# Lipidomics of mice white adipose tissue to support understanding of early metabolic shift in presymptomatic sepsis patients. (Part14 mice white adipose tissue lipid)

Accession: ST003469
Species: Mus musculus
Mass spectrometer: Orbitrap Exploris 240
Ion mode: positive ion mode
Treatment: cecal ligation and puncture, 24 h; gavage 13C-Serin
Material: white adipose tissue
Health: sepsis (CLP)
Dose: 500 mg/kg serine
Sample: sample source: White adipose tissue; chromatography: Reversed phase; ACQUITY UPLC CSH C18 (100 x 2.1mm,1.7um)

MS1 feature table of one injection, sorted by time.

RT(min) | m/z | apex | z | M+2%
7.31 | 820.525 | 6.0e6 | 1 | 27
7.31 | 790.575 | 3.7e6 | 1 | -
7.31 | 705.562 | 1.9e6 | - | -
7.31 | 674.536 | 1.8e6 | - | -
7.31 | 930.608 | 1.4e6 | 1 | -
7.31 | 1184.336 | 1.0e6 | 1 | -
7.32 | 762.529 | 4.0e6 | 1 | -
7.32 | 866.524 | 1.3e6 | - | -
7.32 | 786.505 | 1.3e6 | 1 | -
7.32 | 1454.059 | 1.2e6 | 1 | 52
7.32 | 802.043 | 1.1e6 | 2 | -
7.33 | 730.600 | 7.2e5 | - | -
7.34 | 675.541 | 1.0e6 | - | -
7.35 | 698.538 | 2.5e6 | 1 | 28
7.35 | 717.593 | 7.5e5 | - | -
7.36 | 758.660 | 3.1e6 | 1 | -
7.36 | 740.559 | 3.0e6 | 1 | -
7.36 | 758.640 | 2.3e6 | - | -
7.36 | 540.498 | 1.8e6 | 1 | -
7.36 | 526.447 | 1.0e6 | - | -
7.36 | 398.762 | 7.5e5 | - | -
7.37 | 522.488 | 2.8e6 | 1 | -
7.37 | 656.492 | 7.5e5 | - | -
7.38 | 759.502 | 1.4e6 | - | -
7.38 | 644.489 | 1.1e6 | 1 | -
7.38 | 562.481 | 8.0e5 | - | -
7.39 | 748.528 | 3.4e6 | - | -
7.40 | 678.568 | 1.5e6 | 1 | -
7.40 | 634.481 | 1.0e6 | - | -
7.40 | 620.489 | 9.4e5 | 1 | -
7.40 | 554.478 | 7.5e5 | - | -
7.41 | 724.525 | 2.5e6 | 1 | 22
7.41 | 710.512 | 2.4e6 | - | -
7.41 | 624.520 | 1.5e6 | 1 | -
7.41 | 655.491 | 1.4e6 | - | -
7.41 | 610.481 | 8.5e5 | - | -
7.43 | 610.508 | 2.2e6 | 1 | 18
7.43 | 587.426 | 2.1e6 | 1 | -
7.44 | 707.599 | 3.4e6 | - | -
7.44 | 749.533 | 2.1e6 | - | -
7.44 | 680.481 | 1.4e6 | 1 | -
7.44 | 607.391 | 7.7e5 | 1 | -
7.45 | 603.402 | 1.7e6 | 1 | 12
7.45 | 812.618 | 1.4e6 | 1 | -
7.45 | 483.441 | 1.2e6 | 1 | -
7.46 | 704.558 | 6.3e6 | - | -
7.46 | 586.438 | 2.7e6 | - | -
7.46 | 659.527 | 2.6e6 | 1 | 12
7.46 | 754.575 | 2.2e6 | 1 | -
7.46 | 711.516 | 1.2e6 | 1 | -
7.49 | 728.557 | 2.7e6 | 1 | -
7.49 | 767.566 | 2.3e6 | - | -
7.49 | 577.519 | 2.0e6 | 1 | -
7.49 | 802.596 | 7.5e5 | 1 | -
7.49 | 727.573 | 7.2e5 | - | -
7.50 | 830.567 | 6.1e6 | 1 | -
7.50 | 908.294 | 2.2e6 | 1 | 60
7.50 | 880.262 | 1.8e6 | 3 | -
7.50 | 817.193 | 1.3e6 | - | -
7.50 | 881.262 | 1.3e6 | 1 | 46
7.50 | 690.541 | 1.3e6 | 1 | 32
7.50 | 750.540 | 1.2e6 | 1 | -
7.50 | 816.262 | 1.2e6 | 1 | 70
7.50 | 819.194 | 1.0e6 | 1 | -
7.50 | 608.489 | 8.9e5 | 1 | -
7.50 | 558.486 | 8.6e5 | - | -
7.50 | 881.594 | 8.3e5 | - | -
7.50 | 894.276 | 7.1e5 | - | -
7.51 | 820.584 | 4.0e6 | 1 | 19
7.51 | 846.540 | 1.8e6 | 1 | -
7.51 | 536.504 | 1.7e6 | 1 | -
7.51 | 836.199 | 1.0e6 | 1 | 72
7.52 | 722.556 | 1.9e6 | 1 | 20
7.52 | 518.493 | 1.0e6 | - | -
7.52 | 895.277 | 8.3e5 | 1 | 55
7.54 | 818.194 | 1.3e6 | - | -
7.55 | 700.578 | 1.9e6 | - | -
7.56 | 758.452 | 1.6e6 | 1 | -
7.56 | 788.545 | 1.2e6 | - | -
7.57 | 736.529 | 7.3e5 | - | -
7.58 | 698.512 | 3.2e6 | 1 | -
7.58 | 777.541 | 1.2e6 | 1 | -
7.58 | 701.580 | 1.1e6 | 1 | -
7.59 | 720.553 | 5.9e6 | 1 | -
7.59 | 769.555 | 1.2e6 | 2 | -
7.59 | 678.603 | 7.4e5 | - | -
7.59 | 917.545 | 7.2e5 | - | -
7.60 | 796.525 | 5.6e6 | 1 | -
7.60 | 759.644 | 2.1e6 | - | -
7.60 | 842.522 | 1.6e6 | - | -
7.61 | 708.614 | 4.1e6 | 1 | -
7.61 | 660.497 | 3.1e6 | 1 | -
7.61 | 778.047 | 1.4e6 | - | -
7.61 | 848.543 | 1.0e6 | - | -
7.61 | 673.478 | 8.7e5 | 1 | -
7.61 | 399.264 | 8.3e5 | - | -
7.61 | 681.584 | 8.2e5 | - | -
7.61 | 1393.085 | 8.1e5 | 1 | 51
7.62 | 781.055 | 8.7e5 | - | -
7.62 | 398.762 | 8.6e5 | - | -
7.63 | 669.154 | 1.3e6 | 1 | 41
7.63 | 843.525 | 7.1e5 | - | -
7.64 | 741.195 | 5.7e6 | 1 | 57
7.64 | 680.581 | 2.4e6 | - | -
7.64 | 804.263 | 2.0e6 | 1 | 63
7.64 | 582.473 | 1.5e6 | 1 | 22
7.64 | 694.599 | 1.0e6 | - | -
7.65 | 702.569 | 8.0e5 | - | -
7.65 | 818.277 | 7.3e5 | - | -
7.66 | 838.560 | 2.5e6 | 1 | 21
7.68 | 706.598 | 6.6e6 | 1 | -
7.68 | 690.507 | 5.9e6 | 1 | -
7.68 | 655.492 | 3.7e6 | 1 | -
7.68 | 678.568 | 3.6e6 | 1 | -
7.68 | 674.537 | 3.1e6 | 1 | -
7.68 | 692.585 | 1.7e6 | 1 | -
7.68 | 679.492 | 7.3e5 | - | -
7.69 | 671.464 | 1.6e6 | 1 | -
7.70 | 540.499 | 9.4e5 | 1 | -
7.70 | 533.396 | 8.5e5 | 1 | -
7.70 | 477.430 | 8.0e5 | - | -
7.71 | 517.423 | 1.2e6 | 1 | -
7.71 | 512.468 | 9.6e5 | 1 | -
7.71 | 873.585 | 8.9e5 | 1 | -
7.72 | 483.441 | 8.5e5 | 1 | -
7.73 | 411.383 | 8.8e5 | 1 | -
7.74 | 640.551 | 9.1e5 | 1 | -
7.75 | 612.520 | 2.9e6 | 1 | 11
7.75 | 617.476 | 2.0e6 | 1 | 11
7.75 | 564.463 | 1.4e6 | - | -
7.75 | 668.583 | 7.7e5 | 1 | -
7.76 | 610.504 | 1.1e6 | - | -
7.76 | 655.570 | 9.1e5 | - | -
7.76 | 482.457 | 8.6e5 | 1 | -
7.76 | 615.459 | 7.7e5 | 1 | -
7.78 | 626.535 | 7.6e5 | 1 | -
7.79 | 717.592 | 2.1e6 | 1 | 20
7.79 | 712.522 | 1.4e6 | 1 | -
7.80 | 461.435 | 5.1e6 | 1 | 6
7.80 | 465.430 | 2.1e6 | 1 | -
7.80 | 598.505 | 1.4e6 | 1 | 32
7.80 | 496.473 | 1.3e6 | 1 | -
7.80 | 730.571 | 1.3e6 | 1 | -
7.80 | 538.519 | 1.1e6 | 1 | -
7.80 | 578.514 | 7.4e5 | 1 | -
7.81 | 524.504 | 1.3e6 | 1 | -
7.81 | 763.603 | 8.0e5 | - | -
7.81 | 510.488 | 7.5e5 | - | -
7.81 | 868.540 | 7.2e5 | 1 | -
7.82 | 607.413 | 1.0e6 | 1 | -
7.83 | 820.585 | 5.6e6 | 1 | 18
7.83 | 586.483 | 3.0e6 | 1 | -
7.84 | 822.541 | 2.8e6 | 1 | 19
7.84 | 816.592 | 1.2e6 | 1 | -
7.84 | 385.274 | 1.1e6 | - | -
7.84 | 763.509 | 9.0e5 | - | -
7.85 | 788.543 | 4.7e6 | 1 | -
7.85 | 680.582 | 4.2e6 | 1 | -
7.85 | 657.507 | 4.0e6 | 1 | -
7.85 | 694.599 | 1.9e6 | 1 | -
7.85 | 762.600 | 1.9e6 | - | -
7.85 | 430.380 | 1.2e6 | - | -
7.85 | 706.563 | 8.2e5 | - | -
7.86 | 673.479 | 1.8e6 | 1 | 20
7.86 | 640.587 | 1.2e6 | - | -
7.86 | 736.528 | 1.2e6 | 1 | -
7.86 | 852.232 | 1.0e6 | 1 | 56
7.86 | 429.373 | 7.6e5 | - | -
7.87 | 676.550 | 1.3e6 | 1 | -
7.87 | 608.489 | 1.0e6 | 1 | -
7.88 | 766.575 | 3.0e6 | 1 | -
7.88 | 639.459 | 2.1e6 | 1 | 13
7.88 | 662.536 | 1.5e6 | 1 | -
7.88 | 762.503 | 1.3e6 | - | -
7.89 | 655.435 | 1.7e6 | 1 | -
7.89 | 700.553 | 8.6e5 | 1 | -
7.91 | 770.600 | 7.4e5 | - | -
7.94 | 536.504 | 1.2e6 | - | -
7.95 | 501.428 | 1.2e6 | 1 | -
7.95 | 706.598 | 1.1e6 | 1 | -
7.95 | 547.470 | 8.7e5 | - | -
7.95 | 507.477 | 8.4e5 | - | -
7.95 | 730.601 | 7.7e5 | - | -
7.95 | 447.420 | 7.3e5 | - | -
7.95 | 679.492 | 7.1e5 | 1 | -
7.96 | 674.536 | 3.0e6 | 1 | -
7.96 | 650.535 | 2.8e6 | 1 | -
7.96 | 601.445 | 2.1e6 | 1 | -
7.96 | 512.504 | 1.2e6 | - | -
7.96 | 860.615 | 1.1e6 | 1 | -
7.96 | 718.530 | 7.7e5 | - | -
7.97 | 479.446 | 4.2e6 | 1 | -
7.97 | 617.418 | 1.6e6 | - | -
7.97 | 496.473 | 9.7e5 | - | -
7.98 | 626.478 | 2.1e6 | 1 | -
8.00 | 624.520 | 2.7e6 | 1 | -
8.00 | 985.331 | 7.7e5 | - | -
8.02 | 952.302 | 6.0e6 | - | -
8.02 | 953.303 | 6.0e6 | 1 | 47
8.02 | 945.198 | 1.3e6 | 1 | 82
8.03 | 980.333 | 6.6e6 | 1 | 86
8.03 | 925.149 | 1.8e6 | 1 | -
8.03 | 743.175 | 1.6e6 | - | -
8.03 | 815.216 | 1.0e6 | 1 | 54
8.03 | 268.978 | 7.4e5 | - | -
8.04 | 850.250 | 3.4e6 | 1 | 77
8.04 | 966.316 | 2.3e6 | 1 | 89
8.04 | 203.086 | 2.1e6 | - | -
8.04 | 398.762 | 1.2e6 | - | -
8.04 | 777.542 | 1.1e6 | 2 | -
8.04 | 925.173 | 1.1e6 | 1 | -
8.04 | 831.659 | 8.2e5 | - | -
8.04 | 745.175 | 7.7e5 | - | -
8.05 | 984.331 | 1.7e6 | - | -
8.05 | 719.571 | 1.5e6 | - | -
8.05 | 355.070 | 1.3e6 | - | -
8.05 | 925.368 | 1.2e6 | 1 | -
8.05 | 526.447 | 1.2e6 | - | -
8.05 | 299.062 | 1.0e6 | - | -
8.05 | 371.101 | 8.9e5 | - | -
8.05 | 843.524 | 8.3e5 | - | -
8.06 | 698.512 | 4.7e6 | 1 | 13
8.06 | 796.526 | 3.8e6 | 1 | 21
8.06 | 738.541 | 1.8e6 | 1 | -
8.06 | 1474.118 | 1.7e6 | 1 | 45
8.06 | 889.232 | 1.7e6 | 1 | 67
8.06 | 638.537 | 1.5e6 | 1 | -
8.06 | 744.175 | 9.8e5 | - | -
8.06 | 359.028 | 9.2e5 | - | -
8.06 | 781.054 | 8.0e5 | - | -
8.06 | 690.507 | 7.9e5 | 1 | -
8.07 | 396.420 | 7.2e5 | - | -
8.07 | 848.540 | 7.0e5 | - | -
8.08 | 797.588 | 4.6e6 | 1 | -
8.08 | 842.522 | 1.5e6 | - | -
8.08 | 1451.126 | 8.4e5 | - | -
8.09 | 906.605 | 1.9e6 | 1 | 23
8.09 | 311.258 | 1.2e6 | - | -
8.09 | 778.542 | 1.1e6 | - | -
8.10 | 571.433 | 1.5e6 | 1 | -
8.10 | 714.542 | 1.0e6 | 1 | -
8.11 | 608.489 | 1.1e6 | - | -
8.11 | 695.569 | 8.0e5 | - | -
8.11 | 489.430 | 7.9e5 | - | -
8.13 | 775.596 | 2.5e6 | 1 | -
8.14 | 770.569 | 6.3e6 | 1 | -
8.14 | 908.294 | 2.8e6 | - | -
8.14 | 880.263 | 2.2e6 | 1 | -
8.14 | 636.520 | 2.0e6 | 1 | -
8.14 | 817.193 | 1.7e6 | 1 | 57
8.14 | 708.615 | 1.6e6 | 1 | -
8.14 | 554.514 | 1.5e6 | - | -
8.14 | 911.293 | 1.3e6 | 1 | -
8.14 | 704.565 | 9.7e5 | - | -
8.16 | 686.512 | 2.1e6 | 1 | -
8.16 | 536.504 | 1.2e6 | - | -
8.16 | 857.184 | 8.0e5 | 1 | 56
8.17 | 657.507 | 8.5e5 | - | -
8.18 | 818.606 | 4.3e6 | 1 | -
8.18 | 909.294 | 2.5e6 | 1 | -
8.18 | 793.552 | 9.5e5 | - | -
8.18 | 894.275 | 8.9e5 | 1 | 61
8.18 | 477.431 | 7.4e5 | - | -
8.18 | 830.568 | 7.3e5 | 1 | -
8.19 | 882.259 | 1.3e6 | 1 | -
8.19 | 746.658 | 9.6e5 | - | -
8.19 | 746.501 | 8.0e5 | - | -
8.19 | 587.407 | 7.4e5 | - | -
8.20 | 594.510 | 9.9e5 | 1 | -
8.20 | 647.458 | 9.2e5 | 1 | -
8.21 | 512.467 | 8.7e5 | - | -
8.22 | 788.552 | 2.2e6 | 1 | -
8.22 | 769.549 | 2.0e6 | - | -
8.22 | 792.551 | 1.8e6 | - | -
8.22 | 822.540 | 1.2e6 | 1 | -
8.22 | 481.462 | 8.0e5 | - | -
8.23 | 806.567 | 5.3e6 | 1 | -
8.23 | 522.488 | 8.2e5 | - | -
8.24 | 423.420 | 3.1e6 | 1 | -
8.24 | 1494.089 | 9.1e5 | 1 | -
8.24 | 463.412 | 7.4e5 | 1 | -
8.25 | 495.441 | 1.2e6 | - | -
8.26 | 441.431 | 1.2e6 | - | -
8.28 | 1496.044 | 1.8e6 | 1 | 49
8.28 | 776.232 | 1.5e6 | 1 | 65
8.28 | 786.478 | 1.3e6 | 1 | -
8.28 | 435.420 | 1.2e6 | 1 | -
8.28 | 821.619 | 9.3e5 | - | -
8.28 | 612.521 | 8.0e5 | 1 | -
8.29 | 770.510 | 3.2e6 | 1 | 15
8.29 | 243.195 | 1.4e6 | 1 | -
8.29 | 640.545 | 9.0e5 | - | -
8.30 | 546.485 | 8.8e5 | - | -
8.32 | 638.536 | 6.6e6 | 1 | -
8.32 | 506.493 | 2.0e6 | 1 | 11
8.32 | 341.269 | 1.5e6 | 1 | -
8.32 | 437.399 | 1.5e6 | - | -
8.32 | 910.218 | 7.6e5 | 1 | 67
8.33 | 792.591 | 5.7e6 | 1 | -
8.33 | 524.504 | 2.7e6 | 1 | 10
8.33 | 622.504 | 1.9e6 | 1 | -
8.33 | 860.616 | 1.2e6 | 1 | 26
8.33 | 918.608 | 9.5e5 | 1 | -
8.33 | 804.591 | 9.4e5 | 1 | -
8.33 | 610.504 | 7.4e5 | 1 | -
8.34 | 484.472 | 1.6e6 | 1 | -
8.34 | 700.234 | 1.3e6 | 1 | 49
8.34 | 498.488 | 1.1e6 | 1 | -
8.35 | 461.397 | 3.0e6 | 1 | -
8.35 | 612.497 | 2.4e6 | - | -
8.35 | 512.504 | 1.5e6 | 1 | -
8.35 | 483.441 | 1.4e6 | 1 | -
8.35 | 456.441 | 1.1e6 | 1 | -
8.35 | 477.371 | 1.1e6 | 1 | -
8.42 | 383.352 | 1.0e6 | - | -
8.44 | 778.538 | 2.0e6 | 1 | -
8.45 | 814.559 | 4.2e6 | - | -
8.47 | 538.483 | 9.0e5 | 1 | -
8.47 | 838.560 | 8.5e5 | 1 | 28
8.47 | 638.270 | 7.8e5 | - | -
8.48 | 815.562 | 2.4e6 | 1 | -
8.48 | 670.541 | 1.1e6 | 1 | -
8.48 | 521.457 | 8.6e5 | 1 | -
8.48 | 674.507 | 7.4e5 | - | -
8.49 | 463.415 | 1.4e6 | 1 | -
8.49 | 603.482 | 1.3e6 | - | -
8.49 | 664.551 | 1.2e6 | 1 | -
8.49 | 562.483 | 7.8e5 | 1 | -
8.49 | 361.274 | 7.7e5 | 1 | -
8.52 | 648.497 | 3.9e6 | 1 | 11
8.53 | 602.478 | 3.1e6 | - | -
8.53 | 528.463 | 2.5e6 | 1 | 9
8.53 | 568.494 | 1.1e6 | 1 | -
8.54 | 511.436 | 1.2e6 | 1 | -
8.54 | 311.258 | 1.2e6 | 1 | -
8.54 | 592.469 | 8.0e5 | 1 | 14
8.55 | 534.488 | 1.4e6 | 1 | -
8.55 | 627.604 | 1.3e6 | 1 | -
8.56 | 822.601 | 1.2e6 | 1 | -
8.56 | 680.583 | 7.5e5 | 1 | 27
8.58 | 612.498 | 4.5e6 | 1 | -
8.58 | 617.453 | 8.6e5 | 1 | -
8.59 | 724.528 | 5.3e6 | 1 | -
8.59 | 633.427 | 1.3e6 | 1 | -
8.59 | 385.274 | 8.3e5 | 1 | -
8.61 | 671.522 | 7.8e5 | 1 | 20
8.62 | 742.575 | 6.6e6 | 1 | -
8.62 | 614.513 | 1.5e6 | 1 | 10
8.62 | 726.538 | 1.0e6 | 1 | 12
8.62 | 619.469 | 8.2e5 | 1 | -
8.66 | 556.494 | 1.0e6 | 1 | -
8.67 | 954.154 | 1.1e6 | 1 | 87
8.67 | 722.629 | 7.3e5 | - | -
8.68 | 533.418 | 2.4e6 | 1 | 7
8.68 | 299.222 | 2.0e6 | 1 | -
8.68 | 549.392 | 1.1e6 | 1 | 10
8.69 | 627.460 | 7.6e5 | - | -
8.72 | 700.235 | 1.0e6 | 1 | 43
8.72 | 479.446 | 1.0e6 | - | -
8.74 | 465.430 | 4.0e6 | 1 | 5
8.74 | 680.619 | 1.4e6 | 1 | 12
8.74 | 524.504 | 9.3e5 | 1 | -
8.75 | 482.457 | 2.6e6 | 1 | 7
8.75 | 510.488 | 1.8e6 | 1 | -
8.75 | 487.412 | 1.2e6 | 1 | -
8.77 | 761.590 | 2.8e6 | 1 | 15
8.77 | 756.637 | 1.0e6 | 1 | 14
8.79 | 764.603 | 2.0e6 | 1 | 14
8.79 | 696.494 | 1.1e6 | 1 | -
8.79 | 594.509 | 1.1e6 | 1 | -
8.79 | 785.535 | 7.0e5 | 1 | -
8.80 | 769.557 | 1.1e6 | 1 | 20
8.81 | 932.622 | 7.4e5 | 1 | 21
8.83 | 766.538 | 3.3e6 | 1 | -
8.83 | 607.578 | 1.2e6 | 1 | -
8.83 | 906.607 | 7.5e5 | 1 | 21
8.85 | 534.488 | 2.1e6 | 1 | -
8.87 | 552.462 | 1.0e6 | - | -
8.87 | 704.523 | 9.7e5 | 1 | -
8.88 | 592.494 | 2.8e6 | 1 | -
8.88 | 558.473 | 1.0e6 | 1 | -
8.89 | 657.450 | 1.1e6 | 1 | 17
8.89 | 776.559 | 8.1e5 | - | -
8.89 | 1398.033 | 7.1e5 | 1 | 43
8.90 | 673.423 | 1.1e6 | 1 | 15
8.91 | 742.538 | 4.5e6 | 1 | 15
8.92 | 652.494 | 6.2e6 | 1 | -
8.92 | 730.574 | 1.8e6 | - | -
8.92 | 778.596 | 1.3e6 | 1 | -
8.92 | 632.525 | 1.2e6 | 1 | -
8.92 | 797.619 | 1.1e6 | - | -
8.93 | 886.632 | 1.2e6 | 1 | 18
8.95 | 1104.170 | 1.2e6 | 1 | 103
8.96 | 1448.048 | 5.4e6 | 1 | 46
8.96 | 746.509 | 3.6e6 | 1 | -
8.96 | 554.479 | 1.5e6 | - | -
8.96 | 820.622 | 8.2e5 | - | -
8.96 | 578.478 | 7.8e5 | 1 | -
8.97 | 648.520 | 5.0e6 | 1 | -
8.97 | 562.519 | 1.4e6 | 1 | 11
